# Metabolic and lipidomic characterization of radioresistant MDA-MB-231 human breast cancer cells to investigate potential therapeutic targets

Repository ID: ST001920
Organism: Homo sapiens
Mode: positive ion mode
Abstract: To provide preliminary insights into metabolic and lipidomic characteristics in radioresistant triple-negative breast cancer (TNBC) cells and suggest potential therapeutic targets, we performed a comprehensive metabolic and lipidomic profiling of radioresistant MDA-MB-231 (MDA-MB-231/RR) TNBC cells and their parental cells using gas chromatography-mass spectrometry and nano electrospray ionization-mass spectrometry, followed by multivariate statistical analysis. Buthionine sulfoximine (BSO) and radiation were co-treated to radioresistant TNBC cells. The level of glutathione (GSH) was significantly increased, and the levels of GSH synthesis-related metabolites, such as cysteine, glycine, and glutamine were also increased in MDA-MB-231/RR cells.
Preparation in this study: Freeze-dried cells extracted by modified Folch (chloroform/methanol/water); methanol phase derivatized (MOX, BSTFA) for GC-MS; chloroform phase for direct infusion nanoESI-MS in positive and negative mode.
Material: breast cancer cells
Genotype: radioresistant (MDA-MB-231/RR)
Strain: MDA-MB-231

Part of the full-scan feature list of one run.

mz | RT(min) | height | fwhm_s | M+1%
812.7 | 1.08 | 2.0e4 | 2 | -
1071.8 | 1.08 | 1.9e4 | 2 | -
531.9 | 1.08 | 2.8e4 | 8 | -
774.6 | 1.08 | 2.5e4 | 7 | -
830.5 | 1.08 | 2.2e4 | 9 | -
584.5 | 1.08 | 2.0e4 | 1 | -
806.0 | 1.08 | 1.9e4 | 8 | -
793.0 | 1.08 | 1.9e4 | 2 | -
687.2 | 1.08 | 2.5e4 | 15 | -
813.5 | 1.08 | 2.4e4 | 5 | -
795.7 | 1.08 | 2.3e4 | 7 | -
896.8 | 1.08 | 2.2e4 | 4 | 82
1038.9 | 1.08 | 2.1e4 | 3 | -
735.6 | 1.08 | 2.0e4 | 3 | -
583.1 | 1.08 | 2.0e4 | 4 | -
670.9 | 1.08 | 1.9e4 | 9 | -
789.2 | 1.08 | 3.8e4 | 6 | -
815.0 | 1.08 | 3.0e4 | 6 | -
626.7 | 1.08 | 2.5e4 | 9 | -
626.7 | 1.08 | 2.5e4 | 2 | -
776.3 | 1.08 | 2.3e4 | 14 | -
810.5 | 1.08 | 2.2e4 | 6 | -
831.0 | 1.08 | 2.1e4 | 12 | -
632.3 | 1.08 | 1.9e4 | 4 | -
615.0 | 1.08 | 3.2e4 | 8 | -
804.9 | 1.09 | 2.9e4 | 3 | -
1033.8 | 1.09 | 2.4e4 | 10 | -
811.8 | 1.09 | 2.3e4 | 3 | -
523.0 | 1.09 | 2.0e4 | 2 | -
687.5 | 1.09 | 1.9e4 | 1 | -
630.9 | 1.09 | 1.9e4 | 11 | -
1008.9 | 1.09 | 3.1e4 | 2 | -
824.7 | 1.09 | 2.2e4 | 7 | -
533.1 | 1.09 | 2.1e4 | 4 | -
783.6 | 1.09 | 2.0e4 | 4 | -
608.9 | 1.09 | 3.6e4 | 3 | -
613.0 | 1.09 | 3.3e4 | 1 | -
590.8 | 1.09 | 2.3e4 | 10 | -
810.7 | 1.09 | 2.2e4 | 4 | -
811.9 | 1.09 | 2.1e4 | 13 | -
706.4 | 1.09 | 1.9e4 | 5 | -
608.1 | 1.09 | 2.9e4 | 4 | -
796.1 | 1.09 | 2.4e4 | 12 | -
986.2 | 1.09 | 2.4e4 | 7 | 90
606.6 | 1.09 | 2.3e4 | 12 | -
985.6 | 1.09 | 2.1e4 | 4 | -
684.9 | 1.09 | 2.0e4 | 1 | -
719.6 | 1.09 | 1.9e4 | 4 | -
758.6 | 1.10 | 3.8e4 | 13 | -
1009.7 | 1.10 | 3.6e4 | 3 | -
611.7 | 1.10 | 3.2e4 | 3 | -
1034.0 | 1.10 | 2.5e4 | 6 | -
796.9 | 1.10 | 2.2e4 | 4 | -
784.1 | 1.10 | 2.0e4 | 4 | -
797.2 | 1.10 | 2.5e4 | 8 | -
606.1 | 1.10 | 2.2e4 | 4 | -
832.6 | 1.10 | 3.3e4 | 13 | -
733.5 | 1.10 | 3.0e4 | 8 | -
485.0 | 1.10 | 2.1e4 | 8 | -
1044.1 | 1.10 | 1.9e4 | 1 | -
532.1 | 1.10 | 3.6e4 | 10 | -
774.9 | 1.10 | 3.3e4 | 9 | -
808.4 | 1.10 | 2.6e4 | 7 | -
628.0 | 1.10 | 2.5e4 | 4 | -
1041.4 | 1.10 | 2.0e4 | 3 | -
705.5 | 1.10 | 1.9e4 | 5 | -
587.1 | 1.10 | 1.9e4 | 7 | -
920.9 | 1.10 | 1.9e4 | 2 | -
1034.3 | 1.10 | 1.9e4 | 6 | -
815.2 | 1.10 | 3.0e4 | 4 | -
772.8 | 1.10 | 2.0e4 | 17 | -
655.1 | 1.10 | 2.0e4 | 2 | -
746.9 | 1.10 | 1.8e4 | 2 | -
827.5 | 1.11 | 2.3e4 | 9 | -
467.1 | 1.11 | 2.0e4 | 2 | -
677.1 | 1.11 | 1.9e4 | 2 | -
605.3 | 1.11 | 1.9e4 | 3 | -
613.1 | 1.11 | 3.0e4 | 3 | -
817.6 | 1.11 | 2.8e4 | 4 | -
632.9 | 1.11 | 2.2e4 | 2 | -
564.4 | 1.11 | 2.1e4 | 6 | -
796.2 | 1.11 | 3.1e4 | 4 | -
612.8 | 1.11 | 2.9e4 | 13 | -
684.9 | 1.11 | 2.2e4 | 1 | -
580.9 | 1.11 | 1.9e4 | 9 | -
895.1 | 1.11 | 3.0e4 | 6 | -
1034.2 | 1.11 | 2.4e4 | 14 | -
641.0 | 1.11 | 2.3e4 | 5 | -
617.0 | 1.11 | 2.3e4 | 9 | -
608.3 | 1.11 | 3.2e4 | 3 | -
584.4 | 1.11 | 2.6e4 | 4 | -
687.2 | 1.11 | 2.0e4 | 8 | -
735.1 | 1.11 | 2.0e4 | 1 | -
785.0 | 1.12 | 3.5e4 | 14 | -
703.5 | 1.12 | 2.4e4 | 4 | -
795.4 | 1.12 | 2.4e4 | 9 | -
597.0 | 1.12 | 1.9e4 | 5 | -
627.0 | 1.12 | 3.1e4 | 3 | -
704.2 | 1.12 | 2.8e4 | 5 | -
820.9 | 1.12 | 2.7e4 | 8 | -
782.5 | 1.12 | 2.5e4 | 4 | -
522.8 | 1.12 | 2.0e4 | 9 | -
722.4 | 1.12 | 1.9e4 | 1 | -
744.6 | 1.12 | 1.9e4 | 3 | -
790.4 | 1.12 | 2.4e4 | 6 | -
600.9 | 1.12 | 1.9e4 | 4 | -
984.6 | 1.12 | 1.9e4 | 8 | -
594.2 | 1.12 | 3.7e4 | 6 | -
1035.8 | 1.12 | 3.1e4 | 3 | -
1168.7 | 1.12 | 2.1e4 | 3 | -
805.8 | 1.12 | 2.0e4 | 1 | -
706.5 | 1.12 | 1.9e4 | 4 | -
747.2 | 1.12 | 1.9e4 | 2 | -
811.3 | 1.12 | 1.9e4 | 4 | -
822.8 | 1.12 | 2.6e4 | 6 | 75
687.5 | 1.12 | 2.5e4 | 2 | -
772.5 | 1.12 | 2.1e4 | 5 | -
1041.9 | 1.12 | 1.9e4 | 3 | 86
616.0 | 1.12 | 1.9e4 | 4 | -
773.2 | 1.12 | 1.9e4 | 10 | -
684.2 | 1.13 | 3.1e4 | 3 | -
784.9 | 1.13 | 2.8e4 | 4 | -
623.1 | 1.13 | 2.7e4 | 7 | -
824.2 | 1.13 | 2.4e4 | 8 | -
776.3 | 1.13 | 2.3e4 | 4 | -
733.2 | 1.13 | 2.2e4 | 1 | -
686.2 | 1.13 | 2.1e4 | 3 | -
1030.8 | 1.13 | 2.0e4 | 2 | -
580.4 | 1.13 | 1.9e4 | 6 | -
724.4 | 1.13 | 1.8e4 | 4 | -
805.4 | 1.13 | 3.3e4 | 2 | -
504.6 | 1.13 | 2.2e4 | 4 | -
823.3 | 1.13 | 2.2e4 | 9 | -
591.7 | 1.13 | 2.2e4 | 7 | -
778.3 | 1.13 | 1.8e4 | 12 | -
789.9 | 1.13 | 3.2e4 | 3 | -
810.0 | 1.13 | 2.3e4 | 6 | -
1033.8 | 1.13 | 2.2e4 | 7 | -
794.7 | 1.13 | 2.1e4 | 7 | -
983.2 | 1.13 | 2.0e4 | 1 | -
624.0 | 1.13 | 1.9e4 | 2 | -
833.0 | 1.13 | 3.0e4 | 13 | -
586.0 | 1.13 | 2.9e4 | 3 | -
774.9 | 1.13 | 2.8e4 | 8 | -
831.6 | 1.13 | 2.3e4 | 4 | -
777.2 | 1.13 | 2.3e4 | 5 | -
1039.1 | 1.13 | 1.9e4 | 3 | -
798.9 | 1.13 | 3.2e4 | 22 | -
1021.0 | 1.13 | 1.9e4 | 1 | -
583.2 | 1.13 | 1.9e4 | 6 | -
563.2 | 1.14 | 3.9e4 | 6 | 58
895.6 | 1.14 | 3.6e4 | 12 | 83
609.2 | 1.14 | 3.5e4 | 1 | -
593.3 | 1.14 | 2.9e4 | 1 | -
806.2 | 1.14 | 2.7e4 | 5 | 47
607.7 | 1.14 | 2.6e4 | 19 | -
625.2 | 1.14 | 2.5e4 | 10 | -
1168.4 | 1.14 | 2.4e4 | 4 | -
808.3 | 1.14 | 2.3e4 | 4 | -
799.0 | 1.14 | 3.7e4 | 10 | -
584.7 | 1.14 | 3.4e4 | 2 | -
757.9 | 1.14 | 3.1e4 | 2 | -
822.5 | 1.14 | 2.9e4 | 3 | -
734.7 | 1.14 | 2.7e4 | 4 | 65
1033.2 | 1.14 | 2.6e4 | 3 | -
828.4 | 1.14 | 2.1e4 | 12 | -
484.6 | 1.14 | 2.0e4 | 1 | -
607.0 | 1.14 | 3.0e4 | 2 | -
721.4 | 1.14 | 2.7e4 | 9 | -
615.1 | 1.14 | 2.6e4 | 5 | -
835.1 | 1.14 | 2.5e4 | 11 | -
1039.5 | 1.14 | 2.3e4 | 1 | -
959.8 | 1.14 | 2.2e4 | 3 | -
587.1 | 1.14 | 2.1e4 | 8 | -
640.3 | 1.14 | 2.0e4 | 5 | -
591.5 | 1.14 | 2.0e4 | 4 | -
896.0 | 1.14 | 3.1e4 | 3 | -
1043.9 | 1.14 | 2.0e4 | 2 | -
597.0 | 1.14 | 1.9e4 | 3 | -
797.4 | 1.14 | 2.8e4 | 4 | -
777.4 | 1.14 | 2.4e4 | 7 | -
841.1 | 1.15 | 2.9e4 | 1 | -
631.0 | 1.15 | 1.9e4 | 3 | -
720.2 | 1.15 | 3.9e4 | 2 | -
596.0 | 1.15 | 3.5e4 | 14 | -
576.6 | 1.15 | 3.4e4 | 13 | -
746.5 | 1.15 | 2.6e4 | 10 | -
984.9 | 1.15 | 2.5e4 | 2 | -
627.9 | 1.15 | 2.1e4 | 10 | -
1033.0 | 1.15 | 1.9e4 | 3 | -
758.6 | 1.15 | 3.7e4 | 13 | -
686.2 | 1.15 | 2.3e4 | 5 | -
606.6 | 1.15 | 2.2e4 | 2 | -
685.5 | 1.15 | 2.1e4 | 2 | -
830.8 | 1.15 | 2.0e4 | 2 | -
578.5 | 1.15 | 3.6e4 | 7 | -
774.3 | 1.15 | 2.7e4 | 3 | -
823.4 | 1.15 | 2.4e4 | 2 | -
582.9 | 1.15 | 2.2e4 | 1 | -
1169.2 | 1.15 | 2.0e4 | 7 | -
816.7 | 1.16 | 3.8e4 | 10 | -
703.4 | 1.16 | 3.2e4 | 7 | -
1037.2 | 1.16 | 2.9e4 | 8 | -
656.4 | 1.16 | 2.0e4 | 3 | -
522.2 | 1.16 | 1.9e4 | 6 | -
816.6 | 1.16 | 3.5e4 | 7 | -
609.7 | 1.16 | 3.5e4 | 5 | -
782.5 | 1.16 | 2.7e4 | 4 | -
1169.3 | 1.16 | 2.5e4 | 8 | -
687.0 | 1.16 | 2.4e4 | 3 | -
944.5 | 1.16 | 2.4e4 | 1 | -
578.9 | 1.16 | 3.7e4 | 7 | -
821.0 | 1.16 | 3.1e4 | 9 | 71
820.7 | 1.16 | 3.1e4 | 8 | -
798.5 | 1.16 | 2.7e4 | 9 | -
734.2 | 1.16 | 2.5e4 | 4 | -
775.2 | 1.16 | 2.4e4 | 1 | -
821.4 | 1.16 | 2.4e4 | 1 | -
1168.3 | 1.16 | 2.2e4 | 5 | -
616.8 | 1.16 | 2.1e4 | 7 | -
628.9 | 1.16 | 2.0e4 | 13 | -
823.1 | 1.16 | 2.0e4 | 3 | -
784.3 | 1.16 | 2.9e4 | 4 | -
813.3 | 1.16 | 2.1e4 | 4 | -
831.5 | 1.16 | 2.1e4 | 7 | -
1037.6 | 1.16 | 2.0e4 | 7 | -
684.9 | 1.16 | 2.7e4 | 3 | -
814.6 | 1.16 | 2.6e4 | 6 | -
591.2 | 1.16 | 2.2e4 | 2 | -
504.6 | 1.16 | 1.9e4 | 7 | -
532.2 | 1.17 | 3.7e4 | 6 | -
508.6 | 1.17 | 2.3e4 | 7 | -
706.5 | 1.17 | 2.3e4 | 7 | -
633.1 | 1.17 | 2.1e4 | 5 | -
748.5 | 1.17 | 2.0e4 | 7 | 74
796.9 | 1.17 | 2.9e4 | 13 | -
985.5 | 1.17 | 2.8e4 | 2 | -
783.2 | 1.17 | 2.4e4 | 4 | -
772.7 | 1.17 | 2.2e4 | 2 | -
735.6 | 1.17 | 2.2e4 | 4 | -
828.1 | 1.17 | 1.8e4 | 7 | -
782.6 | 1.17 | 3.3e4 | 3 | -
627.0 | 1.17 | 2.7e4 | 4 | -
808.6 | 1.17 | 2.3e4 | 4 | -
842.9 | 1.17 | 2.0e4 | 11 | -
705.0 | 1.17 | 3.3e4 | 0 | -
1034.9 | 1.17 | 2.6e4 | 7 | -
805.7 | 1.17 | 1.9e4 | 3 | -
1008.9 | 1.17 | 2.9e4 | 4 | -
826.3 | 1.17 | 2.0e4 | 8 | -
584.7 | 1.18 | 3.1e4 | 1 | -
685.0 | 1.18 | 2.9e4 | 7 | -
894.7 | 1.18 | 2.2e4 | 3 | -
616.1 | 1.18 | 2.2e4 | 4 | -
1086.3 | 1.18 | 1.9e4 | 2 | -
721.3 | 1.18 | 2.3e4 | 7 | -
676.0 | 1.18 | 2.1e4 | 5 | -
812.4 | 1.18 | 2.0e4 | 4 | -
580.1 | 1.18 | 2.0e4 | 2 | -
769.5 | 1.18 | 1.9e4 | 2 | -
1036.2 | 1.18 | 2.9e4 | 22 | -
833.5 | 1.18 | 1.9e4 | 1 | -
762.3 | 1.18 | 3.3e4 | 18 | 40
610.2 | 1.18 | 2.8e4 | 1 | -
834.0 | 1.18 | 2.6e4 | 5 | 64
796.8 | 1.18 | 2.3e4 | 8 | -
612.9 | 1.19 | 2.7e4 | 2 | -
986.4 | 1.19 | 2.6e4 | 4 | 56
730.6 | 1.19 | 2.2e4 | 3 | -
616.9 | 1.19 | 2.0e4 | 1 | -
702.4 | 1.19 | 1.9e4 | 6 | -
608.6 | 1.19 | 3.9e4 | 11 | -
784.8 | 1.19 | 3.0e4 | 8 | -
614.9 | 1.19 | 2.8e4 | 8 | 46
718.2 | 1.19 | 2.6e4 | 3 | -
617.0 | 1.19 | 2.1e4 | 5 | -
707.8 | 1.19 | 1.9e4 | 1 | 54
1035.4 | 1.19 | 2.8e4 | 2 | -
783.5 | 1.19 | 2.4e4 | 6 | -
985.5 | 1.19 | 2.2e4 | 3 | 80
921.1 | 1.19 | 2.2e4 | 3 | -
586.3 | 1.19 | 2.7e4 | 1 | -
578.8 | 1.19 | 3.8e4 | 9 | -
592.3 | 1.19 | 2.6e4 | 4 | -
746.4 | 1.19 | 2.6e4 | 12 | -
704.5 | 1.19 | 2.5e4 | 10 | -
777.0 | 1.19 | 2.2e4 | 2 | -
809.4 | 1.19 | 2.2e4 | 4 | -
758.5 | 1.20 | 3.9e4 | 6 | -
789.8 | 1.20 | 2.7e4 | 3 | -
796.2 | 1.20 | 2.4e4 | 14 | -
776.3 | 1.20 | 2.4e4 | 11 | -
615.0 | 1.20 | 2.2e4 | 8 | -
1034.1 | 1.20 | 2.2e4 | 3 | -
790.3 | 1.20 | 2.1e4 | 2 | -
812.2 | 1.20 | 1.9e4 | 4 | -
814.7 | 1.20 | 3.4e4 | 8 | -
790.5 | 1.20 | 3.4e4 | 3 | -
564.2 | 1.20 | 2.7e4 | 6 | -
762.8 | 1.20 | 2.6e4 | 1 | -
768.4 | 1.20 | 2.6e4 | 12 | 76
896.6 | 1.20 | 2.4e4 | 2 | 61
625.9 | 1.20 | 2.4e4 | 6 | -
808.2 | 1.20 | 2.1e4 | 1 | -
531.8 | 1.20 | 2.1e4 | 2 | -
704.0 | 1.20 | 2.0e4 | 1 | -
641.0 | 1.20 | 3.7e4 | 2 | -
1014.5 | 1.20 | 3.7e4 | 2 | -
806.4 | 1.20 | 2.5e4 | 3 | 64
625.2 | 1.20 | 2.4e4 | 1 | -
704.1 | 1.20 | 2.4e4 | 13 | -
626.6 | 1.20 | 2.2e4 | 2 | -
1019.7 | 1.20 | 1.9e4 | 3 | -
563.1 | 1.20 | 3.5e4 | 6 | -
704.5 | 1.20 | 2.5e4 | 10 | -
808.7 | 1.20 | 2.2e4 | 5 | -
783.7 | 1.20 | 2.1e4 | 1 | -
796.2 | 1.20 | 3.2e4 | 4 | -
797.7 | 1.20 | 2.6e4 | 8 | -
747.9 | 1.20 | 2.3e4 | 3 | -
579.7 | 1.20 | 2.3e4 | 9 | -
1042.3 | 1.20 | 2.1e4 | 2 | -
719.8 | 1.20 | 2.0e4 | 1 | -
677.3 | 1.20 | 1.9e4 | 1 | -
576.6 | 1.21 | 3.2e4 | 13 | -
593.6 | 1.21 | 3.1e4 | 9 | -
1008.9 | 1.21 | 3.0e4 | 4 | -
774.4 | 1.21 | 2.9e4 | 5 | -
810.5 | 1.21 | 2.4e4 | 15 | -
734.5 | 1.21 | 3.7e4 | 8 | -
718.4 | 1.21 | 2.2e4 | 11 | -
1052.8 | 1.21 | 1.9e4 | 2 | -
732.7 | 1.21 | 3.9e4 | 5 | -
624.9 | 1.21 | 3.3e4 | 9 | -
585.9 | 1.21 | 2.7e4 | 4 | -
833.5 | 1.21 | 2.5e4 | 14 | -
795.4 | 1.21 | 2.3e4 | 7 | -
808.3 | 1.21 | 2.2e4 | 3 | -
790.9 | 1.21 | 2.1e4 | 7 | -
721.6 | 1.21 | 2.1e4 | 2 | -
639.0 | 1.21 | 1.9e4 | 6 | -
1035.9 | 1.21 | 2.7e4 | 13 | -
844.0 | 1.21 | 2.2e4 | 2 | -
835.1 | 1.21 | 1.9e4 | 1 | 72
775.3 | 1.21 | 2.5e4 | 5 | 66
641.4 | 1.21 | 2.0e4 | 1 | -
782.7 | 1.21 | 2.0e4 | 2 | -
586.2 | 1.22 | 3.2e4 | 16 | -
775.1 | 1.22 | 2.6e4 | 8 | 64
810.5 | 1.22 | 2.2e4 | 4 | -
612.5 | 1.22 | 2.1e4 | 3 | -
777.2 | 1.22 | 2.9e4 | 4 | 61
627.2 | 1.22 | 2.6e4 | 6 | -
480.7 | 1.22 | 2.5e4 | 3 | -
792.9 | 1.22 | 2.2e4 | 7 | -
747.4 | 1.22 | 2.1e4 | 16 | -
768.7 | 1.22 | 2.0e4 | 1 | -
654.2 | 1.22 | 1.9e4 | 1 | -
832.1 | 1.22 | 2.8e4 | 7 | -
789.6 | 1.22 | 2.8e4 | 4 | -
797.5 | 1.22 | 2.7e4 | 2 | -
641.1 | 1.22 | 2.7e4 | 12 | 65
986.4 | 1.22 | 2.6e4 | 4 | -
613.8 | 1.22 | 2.0e4 | 5 | -
807.2 | 1.22 | 1.9e4 | 4 | -
818.0 | 1.22 | 3.7e4 | 7 | -
815.0 | 1.22 | 2.9e4 | 3 | -
1014.5 | 1.22 | 2.8e4 | 4 | -
1168.4 | 1.22 | 2.5e4 | 6 | -
580.8 | 1.22 | 2.1e4 | 8 | -
784.8 | 1.23 | 3.5e4 | 10 | -
734.6 | 1.23 | 2.8e4 | 4 | -
830.6 | 1.23 | 2.7e4 | 3 | -
585.8 | 1.23 | 2.3e4 | 2 | -
730.5 | 1.23 | 2.2e4 | 3 | -
773.8 | 1.23 | 2.1e4 | 4 | -
684.0 | 1.23 | 3.6e4 | 3 | -
895.2 | 1.23 | 3.5e4 | 2 | -
985.1 | 1.23 | 2.8e4 | 6 | -
630.8 | 1.23 | 2.4e4 | 3 | -
532.5 | 1.23 | 2.3e4 | 1 | -
703.8 | 1.23 | 2.3e4 | 1 | -
624.6 | 1.23 | 2.2e4 | 3 | -
597.0 | 1.23 | 2.1e4 | 5 | -
750.4 | 1.23 | 2.0e4 | 2 | -
828.9 | 1.23 | 1.9e4 | 9 | -
785.7 | 1.23 | 3.8e4 | 6 | -
895.6 | 1.23 | 3.7e4 | 23 | -
814.5 | 1.23 | 2.8e4 | 1 | -
984.8 | 1.23 | 2.4e4 | 2 | -
762.8 | 1.23 | 2.3e4 | 2 | -
834.8 | 1.23 | 2.2e4 | 8 | -
626.6 | 1.23 | 2.2e4 | 4 | -
522.3 | 1.23 | 2.1e4 | 14 | -
806.3 | 1.23 | 2.0e4 | 10 | -
920.9 | 1.23 | 1.9e4 | 1 | -
688.0 | 1.23 | 1.8e4 | 3 | -
595.2 | 1.23 | 3.9e4 | 5 | -
563.2 | 1.23 | 3.7e4 | 4 | 53
816.7 | 1.23 | 3.5e4 | 4 | -
